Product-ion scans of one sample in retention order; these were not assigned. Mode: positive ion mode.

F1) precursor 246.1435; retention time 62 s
80.0195 (12), 82.0367 (5), 83.0657 (4), 84.0858 (13), 85.0438 (22), 86.1017 (21), 87.1044 (4), 96.0499 (6), 96.0871 (4), 97.0456 (3), 98.0295 (21), 98.0524 (21), 110.0007 (4), 110.0273 (93), 111.0306 (13), 111.0568 (3), 111.1088 (4), 113.1099 (100), 114.1191 (7), 115.0612 (3), 120.0812 (3), 124.0432 (11), 130.0361 (3), 137.0726 (3), 141.1041 (99), 142.1077 (6), 161.9923 (3), 208.0998 (3)

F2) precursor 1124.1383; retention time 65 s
132.1037 (12), 157.1364 (3), 185.1272 (3), 203.1401 (100), 204.1067 (2), 204.1431 (10), 922.0125 (19), 923.0123 (5)

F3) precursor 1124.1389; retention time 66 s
132.1056 (12), 157.1369 (4), 203.1396 (100), 204.1414 (11), 921.9412 (2), 922.0076 (25), 923.0034 (8)

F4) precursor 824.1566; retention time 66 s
132.1055 (10), 157.1355 (5), 203.1418 (29), 204.1456 (4), 260.1613 (4), 610.8221 (2), 622.0328 (100), 623.0269 (8), 624.0441 (4)

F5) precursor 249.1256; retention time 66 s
91.0614 (4), 94.0451 (14), 104.0601 (6), 110.0261 (4), 110.0721 (3), 112.0284 (4), 119.0434 (8), 124.0332 (4), 133.0339 (12), 136.0641 (100), 137.0452 (5), 137.0657 (7), 138.0403 (5), 179.1232 (4)

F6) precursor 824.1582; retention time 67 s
132.1053 (4), 157.1342 (3), 203.1404 (33), 204.1423 (6), 243.1307 (3), 621.9437 (3), 622.0277 (100), 623.0273 (13)

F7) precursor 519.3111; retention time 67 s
84.0469 (5), 86.1010 (8), 101.0768 (7), 116.0731 (6), 129.0456 (5), 129.9659 (5), 132.1056 (47), 161.1298 (6), 171.1151 (9), 175.9859 (5), 196.1462 (12), 197.1037 (6), 197.1278 (31), 198.1283 (16), 225.1217 (5), 241.0981 (6), 242.1489 (100), 243.1354 (84), 260.1596 (13), 282.9401 (12), 324.2125 (9), 347.0108 (7)

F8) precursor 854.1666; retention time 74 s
132.1032 (6), 133.1068 (4), 176.0859 (4), 187.1446 (11), 215.1364 (11), 233.1486 (100), 234.1606 (10), 343.1647 (5), 622.0410 (14), 623.0635 (4), 808.0062 (6)

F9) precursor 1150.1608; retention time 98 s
86.0996 (9), 120.0788 (4), 227.1367 (4), 229.1541 (93), 230.1290 (4), 230.1571 (12), 231.1727 (100), 232.1540 (4), 232.1802 (6), 233.1575 (10), 487.1709 (4), 649.1860 (5)

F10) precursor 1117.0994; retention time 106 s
120.0531 (3), 136.0764 (14), 151.0747 (3), 179.0721 (26), 180.0707 (6), 196.0964 (100), 197.0965 (10), 292.0279 (3), 922.0212 (6), 925.2434 (3)

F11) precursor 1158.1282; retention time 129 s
164.0730 (2), 166.0883 (29), 231.1702 (3), 235.1093 (7), 237.1231 (100), 238.1263 (16), 239.0913 (2), 239.1269 (6), 922.0218 (14)

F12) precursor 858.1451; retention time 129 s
120.0841 (3), 164.0749 (6), 166.0893 (27), 167.0939 (8), 175.0890 (5), 191.1167 (2), 235.1100 (4), 237.1246 (33), 238.1320 (5), 239.1227 (2), 540.0046 (2), 621.9128 (2), 622.0279 (100), 623.0311 (12), 624.0302 (3), 625.0237 (2)

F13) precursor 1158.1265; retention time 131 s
120.0871 (4), 166.0866 (18), 167.0878 (5), 235.1089 (4), 237.1220 (100), 238.1258 (17), 922.0032 (10), 923.0132 (3)

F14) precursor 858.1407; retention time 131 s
104.0581 (5), 166.0896 (33), 167.0886 (10), 191.1181 (6), 204.1040 (4), 227.1242 (5), 237.1222 (58), 238.1268 (8), 622.0277 (100), 623.0438 (11), 624.0228 (5), 722.2584 (4)

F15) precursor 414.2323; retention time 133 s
86.1026 (14), 138.0967 (18), 139.1290 (7), 141.0984 (17), 148.1106 (11), 155.1175 (12), 156.0795 (6), 169.0954 (13), 173.0868 (6), 175.1206 (7), 178.0537 (12), 182.1249 (7), 183.1138 (38), 183.1498 (11), 184.1070 (9), 187.1057 (100), 194.0813 (12), 197.0923 (17), 208.1365 (7), 211.1113 (11), 214.0526 (6), 225.0879 (7), 252.1740 (6), 265.1176 (6), 267.0968 (21), 280.1658 (6), 284.1229 (8), 302.1524 (6)

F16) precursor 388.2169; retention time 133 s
83.0655 (26), 84.0496 (87), 84.0887 (11), 86.1014 (30), 101.0755 (26), 128.0846 (66), 129.0692 (100), 130.0522 (10), 132.1037 (57), 133.1046 (8), 141.1063 (18), 146.0957 (18), 167.0854 (31), 194.0957 (16), 195.0773 (20), 196.1437 (11), 197.1291 (77), 201.1236 (8), 211.1185 (65), 212.1069 (16), 225.1197 (9), 239.1139 (22), 240.0991 (28), 242.1465 (25), 243.1333 (25), 308.1573 (11), 353.1792 (11), 370.2045 (9)

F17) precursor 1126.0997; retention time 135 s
146.0594 (2), 188.0718 (64), 189.0755 (8), 205.0974 (100), 206.0986 (9), 922.0031 (15), 923.0183 (2)

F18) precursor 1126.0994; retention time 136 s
146.0628 (4), 188.0721 (69), 189.0767 (11), 205.0975 (100), 206.0996 (9), 922.0153 (13), 923.0121 (3)

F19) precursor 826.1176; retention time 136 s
188.0717 (48), 189.0777 (6), 205.0990 (25), 206.1021 (3), 622.0278 (100), 623.0317 (12), 624.0349 (4)

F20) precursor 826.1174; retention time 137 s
188.0720 (50), 189.0728 (9), 205.0968 (23), 206.1008 (3), 622.0278 (100), 623.0360 (13)

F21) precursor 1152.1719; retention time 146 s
229.1544 (17), 231.1690 (100), 232.1738 (17), 922.0103 (3)

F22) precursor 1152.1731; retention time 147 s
132.1053 (3), 229.1547 (26), 231.1688 (100), 232.1731 (11), 922.0106 (3)

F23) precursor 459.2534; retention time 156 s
84.0497 (8), 84.0850 (8), 86.1035 (12), 110.0763 (11), 129.1065 (21), 133.0606 (6), 136.0804 (7), 141.0682 (37), 144.0659 (5), 152.0420 (7), 155.1215 (6), 157.1362 (14), 158.0956 (15), 161.0962 (8), 169.0625 (31), 170.0606 (6), 183.1141 (6), 185.1304 (10), 186.0902 (100), 187.0932 (12), 200.1383 (10), 211.1105 (6), 212.0992 (7), 237.1253 (5), 240.1301 (6), 254.1524 (21), 282.1444 (5), 299.1718 (10)

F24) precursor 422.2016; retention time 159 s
84.0496 (20), 84.0876 (13), 86.1007 (15), 101.0777 (20), 110.0786 (21), 115.0916 (13), 120.0835 (100), 121.0884 (22), 128.0865 (49), 129.0704 (72), 129.1036 (18), 136.0801 (18), 146.0993 (13), 159.1113 (13), 166.0866 (47), 167.0854 (21), 175.1134 (13), 187.1005 (12), 195.0767 (34), 211.1187 (37), 212.1001 (14), 223.0702 (20), 231.1098 (54), 239.1096 (32), 240.0942 (22), 276.1276 (21), 277.1124 (32), 404.1864 (18)

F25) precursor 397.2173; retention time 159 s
84.0860 (14), 86.1013 (14), 102.0591 (8), 117.0736 (8), 120.0851 (16), 129.0752 (11), 129.1060 (48), 130.0899 (18), 130.1101 (14), 136.0776 (22), 142.0945 (8), 144.0676 (12), 145.0629 (8), 147.1142 (13), 159.0879 (8), 185.1627 (26), 187.1108 (100), 198.1284 (10), 202.0818 (14), 207.1169 (9), 213.1573 (10), 225.1008 (8), 226.1186 (11), 240.1329 (8), 244.1270 (11), 287.1681 (9), 313.1483 (9), 389.1363 (8)

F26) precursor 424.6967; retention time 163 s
84.0860 (8), 86.0993 (5), 102.0598 (11), 103.0572 (6), 110.0748 (11), 120.0850 (100), 121.0828 (5), 129.0669 (9), 129.1048 (41), 136.0791 (25), 143.1235 (6), 144.0690 (6), 158.0985 (8), 162.0957 (5), 166.0990 (5), 171.1145 (5), 175.1211 (11), 182.0874 (6), 191.1202 (17), 201.1163 (5), 212.1365 (5), 237.1234 (5), 255.1455 (25), 260.1658 (5), 269.1252 (5), 288.0832 (10), 295.1417 (5), 343.2100 (15)

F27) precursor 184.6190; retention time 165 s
83.0669 (13), 93.0492 (25), 95.0661 (8), 98.9886 (4), 110.0743 (100), 116.9740 (4), 134.0742 (4), 137.9554 (4), 138.1267 (4), 147.0927 (4), 178.1389 (10)

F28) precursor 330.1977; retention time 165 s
84.0857 (18), 86.1024 (28), 102.0592 (11), 110.0750 (45), 120.0839 (50), 129.1048 (49), 130.1085 (16), 136.0803 (22), 156.0791 (100), 157.0825 (10), 158.1019 (12), 159.0929 (10), 166.0646 (13), 169.1363 (14), 170.0556 (23), 175.1176 (12), 181.1009 (13), 183.1109 (14), 195.0937 (11), 195.1125 (11), 199.1096 (11), 213.1352 (14), 221.1011 (16), 237.1297 (11), 239.1142 (16), 249.0951 (11), 255.1457 (16), 294.1809 (12)

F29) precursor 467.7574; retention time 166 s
84.0494 (9), 86.1007 (13), 110.0763 (17), 129.1046 (7), 130.0531 (25), 131.0561 (8), 131.1210 (33), 136.0783 (10), 147.0787 (54), 166.0622 (13), 201.0876 (16), 203.1039 (7), 207.1247 (15), 208.0948 (10), 213.1248 (12), 214.1534 (20), 218.1145 (36), 225.1259 (19), 226.1245 (7), 235.1178 (100), 236.1195 (8), 242.1511 (48), 266.1230 (14), 363.1743 (53), 364.1765 (15), 379.2019 (8), 407.1979 (13), 448.2649 (7)

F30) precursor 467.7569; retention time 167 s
84.0861 (18), 86.1017 (33), 102.0591 (25), 110.0752 (14), 129.1056 (48), 130.0528 (68), 131.1187 (69), 136.0770 (34), 147.0775 (84), 173.1306 (13), 185.1679 (14), 197.1263 (20), 201.0909 (21), 201.1236 (15), 203.1022 (25), 213.1242 (42), 218.1113 (56), 225.1217 (26), 235.1163 (100), 236.1191 (22), 242.1487 (71), 244.1286 (69), 252.1478 (13), 266.1219 (26), 313.1887 (15), 363.1766 (75), 364.1783 (28), 448.2649 (26)

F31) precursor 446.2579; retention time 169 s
84.0855 (24), 86.1052 (15), 101.0755 (19), 110.0736 (22), 115.0918 (16), 117.1065 (99), 120.0865 (21), 126.0590 (23), 129.0669 (13), 129.1056 (25), 132.1058 (48), 152.0743 (24), 170.0952 (21), 171.0780 (32), 173.1312 (38), 183.1131 (26), 188.1017 (20), 194.0822 (100), 198.0874 (46), 200.1395 (33), 201.1245 (33), 211.1095 (83), 216.0959 (20), 219.1338 (25), 228.1354 (53), 266.1490 (15), 312.1555 (18), 329.1788 (43)

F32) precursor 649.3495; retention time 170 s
101.0751 (13), 129.1040 (10), 130.0536 (31), 147.0788 (100), 172.1073 (11), 200.1019 (66), 201.1059 (13), 223.0725 (11), 240.0946 (13), 242.1477 (52), 243.1485 (12), 257.1233 (68), 258.1086 (97), 259.1116 (10), 275.1328 (93), 276.1333 (14), 314.1414 (29), 354.1806 (11), 370.2146 (10), 371.1853 (12), 372.1797 (9), 388.2170 (37), 498.2717 (12), 516.2787 (14), 576.3038 (14), 583.3302 (11), 647.3052 (19), 649.3552 (37)

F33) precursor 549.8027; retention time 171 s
86.1013 (10), 129.1046 (13), 130.0523 (12), 133.0654 (11), 136.0792 (11), 147.0796 (20), 155.0835 (17), 167.0932 (8), 171.1083 (10), 187.0917 (8), 195.0752 (11), 200.1019 (11), 200.1429 (14), 227.1038 (9), 239.1021 (12), 240.1346 (10), 242.1509 (15), 257.1197 (16), 258.1058 (15), 259.1047 (10), 275.1370 (9), 279.1366 (9), 336.1540 (100), 337.1534 (20), 371.1853 (9), 484.2436 (9), 547.2964 (11), 548.2885 (13)

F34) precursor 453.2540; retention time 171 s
110.0750 (25), 116.0720 (14), 120.0840 (89), 129.1051 (100), 130.1099 (13), 136.0792 (25), 143.1257 (11), 147.0814 (12), 156.0754 (11), 173.0913 (13), 181.0909 (11), 186.0904 (11), 199.0747 (24), 207.1148 (14), 209.1021 (12), 213.0904 (13), 213.1225 (12), 226.1178 (26), 226.1542 (35), 227.1100 (11), 239.1495 (27), 240.1321 (14), 249.1234 (15), 260.1977 (11), 270.1060 (17), 277.1204 (15), 309.1569 (12), 343.2076 (15)

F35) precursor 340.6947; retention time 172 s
84.0861 (35), 86.1025 (19), 91.0591 (13), 110.0775 (25), 112.0893 (12), 115.0898 (16), 119.0530 (17), 120.0845 (62), 121.0868 (17), 129.1051 (100), 136.0776 (82), 137.0613 (28), 137.0857 (12), 138.0626 (10), 157.1107 (11), 175.1198 (22), 179.0704 (37), 180.0738 (13), 185.1077 (10), 195.1082 (13), 196.0938 (28), 199.1071 (11), 209.0960 (15), 226.1206 (15), 233.1343 (12), 239.1524 (12), 240.1322 (10), 267.1294 (16)

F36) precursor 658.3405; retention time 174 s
84.0870 (10), 136.0775 (10), 169.0973 (20), 185.1334 (11), 201.1206 (13), 205.1007 (14), 211.1519 (10), 216.0986 (12), 216.1348 (20), 258.1434 (100), 259.1517 (18), 276.1291 (12), 286.1479 (9), 286.1799 (16), 337.1862 (12), 372.1977 (19), 382.2018 (21), 400.2274 (17), 440.2654 (11), 473.2455 (10), 497.2706 (9), 539.3266 (11), 551.2757 (12), 568.3142 (12), 622.3101 (10), 655.3195 (11), 656.3477 (13), 658.3444 (27)

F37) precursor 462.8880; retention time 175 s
84.0863 (8), 110.0776 (49), 120.0867 (36), 129.1063 (11), 136.0810 (11), 141.1067 (16), 156.0819 (100), 157.0831 (13), 169.1026 (29), 225.0992 (9), 235.1172 (16), 247.1327 (19), 255.1487 (33), 258.1033 (9), 268.1667 (11), 270.1481 (8), 275.1292 (16), 278.1276 (20), 284.1255 (15), 296.1377 (37), 297.1366 (8), 326.1850 (15), 344.1462 (11), 405.2036 (30), 406.2065 (7), 423.2374 (45), 433.1972 (36), 434.1977 (8)

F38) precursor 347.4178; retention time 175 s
83.0667 (7), 86.1022 (9), 103.0576 (6), 110.0754 (100), 120.0839 (65), 129.1047 (11), 136.0769 (10), 141.1041 (25), 150.0678 (6), 156.0788 (77), 157.0830 (7), 169.0970 (20), 173.1332 (7), 225.0978 (10), 234.1311 (8), 235.1181 (11), 247.1298 (9), 253.1624 (8), 255.1441 (17), 258.0988 (9), 260.1172 (6), 275.1248 (13), 278.1249 (11), 284.1247 (12), 285.1309 (7), 296.1357 (19), 297.1326 (9), 326.1787 (7)

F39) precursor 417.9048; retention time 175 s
84.0854 (16), 86.0998 (17), 104.0587 (7), 110.0739 (25), 112.0894 (10), 116.0762 (7), 120.0835 (22), 129.1051 (100), 130.0530 (10), 130.0878 (10), 136.0787 (37), 141.1042 (9), 147.0808 (10), 147.1153 (14), 148.0767 (7), 158.0946 (7), 169.0627 (7), 169.1356 (7), 185.0952 (10), 186.0888 (16), 186.1254 (8), 195.1119 (9), 201.1259 (8), 209.0910 (8), 214.1229 (7), 215.1129 (8), 240.1345 (8), 399.2299 (9)

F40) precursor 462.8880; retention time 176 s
86.1012 (10), 110.0748 (79), 120.0826 (40), 129.1056 (17), 131.0840 (10), 136.0774 (15), 141.1047 (9), 156.0786 (100), 169.0984 (27), 184.0730 (10), 235.1121 (19), 247.1247 (10), 255.1472 (38), 258.1006 (12), 263.1381 (9), 268.1636 (9), 270.1490 (10), 275.1255 (20), 278.1234 (9), 284.1223 (19), 296.1346 (33), 297.1447 (10), 326.1805 (14), 344.1456 (12), 362.1527 (10), 405.1955 (27), 423.2314 (27), 433.1922 (31)

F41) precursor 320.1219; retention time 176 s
84.0466 (8), 86.1020 (6), 96.0842 (6), 97.0447 (8), 110.0741 (32), 114.0963 (13), 117.0653 (8), 118.0691 (26), 120.0831 (16), 129.1048 (15), 130.0686 (32), 131.0717 (10), 132.0840 (39), 136.0796 (11), 142.0672 (10), 144.0822 (33), 145.0827 (7), 146.0615 (90), 147.0662 (11), 158.0878 (15), 159.0924 (28), 159.1138 (28), 169.0759 (17), 170.0598 (27), 173.1301 (14), 188.0715 (100), 189.0755 (10), 197.1283 (8)

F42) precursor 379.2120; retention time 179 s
84.0492 (31), 84.0891 (18), 86.1011 (78), 101.0753 (32), 110.0749 (51), 112.0921 (16), 116.0736 (26), 120.0854 (33), 129.0678 (48), 129.1052 (69), 131.1185 (19), 136.0786 (25), 181.0612 (15), 183.1151 (20), 185.0904 (21), 185.1652 (15), 197.1303 (71), 201.1259 (43), 212.1112 (17), 225.1229 (23), 231.1169 (16), 235.1156 (16), 240.0996 (47), 242.1506 (100), 243.1423 (14), 257.1264 (31), 353.1769 (22), 370.2064 (32)

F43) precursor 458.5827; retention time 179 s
86.1016 (28), 110.0752 (48), 120.0819 (30), 129.1036 (100), 136.0777 (44), 143.0847 (14), 145.0628 (16), 155.0868 (16), 183.1509 (14), 185.0961 (18), 185.1628 (24), 197.1285 (21), 199.1432 (18), 199.1801 (16), 200.1418 (17), 201.0945 (19), 201.1270 (24), 213.0872 (20), 213.1238 (19), 215.1425 (19), 227.1026 (17), 228.1315 (14), 230.1135 (16), 232.1278 (14), 243.1312 (17), 247.1270 (16), 270.1825 (15), 272.1718 (15)

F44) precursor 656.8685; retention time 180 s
84.0503 (8), 129.1018 (7), 130.0527 (19), 147.0791 (100), 211.1082 (17), 228.1325 (77), 229.1380 (12), 240.0978 (10), 241.0820 (10), 242.1492 (28), 257.1234 (72), 258.1101 (69), 258.1432 (18), 259.1106 (8), 275.1346 (76), 276.1357 (8), 329.1797 (15), 370.2078 (8), 371.1945 (9), 388.2165 (34), 463.2665 (18), 516.2800 (12), 574.8209 (8), 583.8281 (8), 584.3359 (10), 598.3685 (13), 648.3594 (7), 656.8654 (32)

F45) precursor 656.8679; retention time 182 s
130.0527 (24), 147.0799 (33), 169.0994 (12), 211.1086 (14), 212.1048 (10), 228.1360 (39), 242.1510 (11), 257.1231 (43), 258.1074 (30), 270.1426 (14), 275.1325 (40), 354.1728 (29), 355.1766 (10), 383.2261 (13), 388.2195 (10), 397.2156 (15), 401.2376 (100), 402.2391 (15), 425.2122 (47), 426.2111 (14), 508.2561 (11), 509.2361 (12), 515.2799 (21), 516.2767 (13), 526.2545 (29), 527.2614 (11), 639.3438 (19), 656.8640 (21)

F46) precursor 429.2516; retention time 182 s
84.0867 (38), 86.1013 (30), 102.0593 (23), 110.0755 (58), 115.0867 (19), 120.0841 (52), 129.1040 (100), 130.0514 (26), 136.0770 (53), 170.0584 (19), 173.0887 (23), 183.1466 (27), 185.1650 (90), 186.1710 (19), 187.1085 (20), 187.1436 (27), 197.1289 (28), 199.1828 (21), 201.1248 (22), 203.1066 (23), 213.1577 (42), 215.1415 (29), 226.1165 (22), 226.1521 (23), 227.0979 (30), 252.1115 (24), 287.0976 (31), 414.1708 (35)

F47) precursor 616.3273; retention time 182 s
84.0865 (11), 86.1032 (25), 102.0617 (21), 110.0772 (20), 116.0725 (13), 120.0856 (15), 129.1058 (45), 147.0777 (17), 157.0994 (13), 185.0933 (13), 186.1273 (11), 187.1082 (20), 189.0900 (27), 195.0842 (13), 201.0962 (16), 201.1244 (100), 202.1276 (22), 203.1441 (17), 225.1242 (12), 228.1305 (18), 242.1499 (10), 243.1392 (13), 245.1337 (12), 274.1384 (11), 284.1624 (21), 286.1741 (15), 315.1707 (17), 326.1789 (10)

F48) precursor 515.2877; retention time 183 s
102.0631 (12), 110.0755 (16), 129.1048 (30), 130.0563 (13), 147.0807 (19), 148.0625 (32), 171.1515 (100), 186.0893 (12), 187.1100 (11), 197.1302 (24), 199.1066 (11), 199.1460 (57), 211.1430 (14), 215.1375 (14), 247.1310 (49), 256.1651 (54), 257.1675 (13), 260.1617 (37), 279.1632 (37), 292.1406 (20), 293.1613 (20), 361.1961 (26), 369.2467 (13), 389.1924 (87), 390.1980 (17), 416.2222 (36), 416.7207 (15), 443.2505 (14)

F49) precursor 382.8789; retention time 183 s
84.0859 (10), 86.1013 (11), 110.0753 (63), 112.0897 (12), 120.0852 (65), 129.1048 (42), 136.0780 (24), 161.0936 (18), 165.1022 (12), 173.1284 (19), 183.1526 (13), 185.1062 (10), 199.1063 (14), 201.1265 (10), 215.1393 (40), 221.1020 (14), 227.1065 (9), 235.1173 (11), 240.1325 (21), 253.1656 (100), 254.1669 (19), 267.1086 (18), 270.1907 (72), 271.1955 (14), 341.2625 (10), 356.1441 (15), 369.2628 (19), 378.1404 (19)

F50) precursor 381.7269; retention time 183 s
84.0860 (10), 86.1017 (14), 110.0740 (69), 112.0921 (11), 120.0841 (93), 129.1041 (52), 136.0790 (31), 165.1014 (11), 171.1123 (10), 173.1296 (23), 176.0833 (13), 185.1045 (30), 199.1067 (10), 215.1378 (39), 221.1026 (17), 222.1233 (10), 227.1038 (10), 239.1484 (14), 240.1381 (15), 249.0964 (12), 253.1645 (100), 254.1680 (27), 260.1622 (9), 267.1150 (9), 270.1905 (60), 299.2171 (9), 341.2629 (15), 369.2558 (16)

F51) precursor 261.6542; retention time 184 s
84.0864 (4), 91.0581 (12), 93.0503 (3), 110.0743 (4), 112.0910 (8), 115.0900 (4), 116.0776 (11), 118.0675 (3), 119.0510 (7), 120.0849 (33), 129.1059 (9), 130.0944 (4), 136.0782 (100), 137.0845 (8), 158.0977 (8), 164.0708 (4), 168.0681 (4), 169.0766 (4), 170.0609 (6), 175.1183 (14), 176.1220 (5), 185.1048 (8), 192.0715 (3), 206.0858 (4), 225.1805 (4), 228.1746 (5), 233.1311 (6), 241.1265 (4)

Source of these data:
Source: Mus musculus
Mass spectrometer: maXis 4G
Treatment: PLT bile acid gavage
Material: stomach
Extract: methanol-water (7:3)
Data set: Bile acids gavage experiment
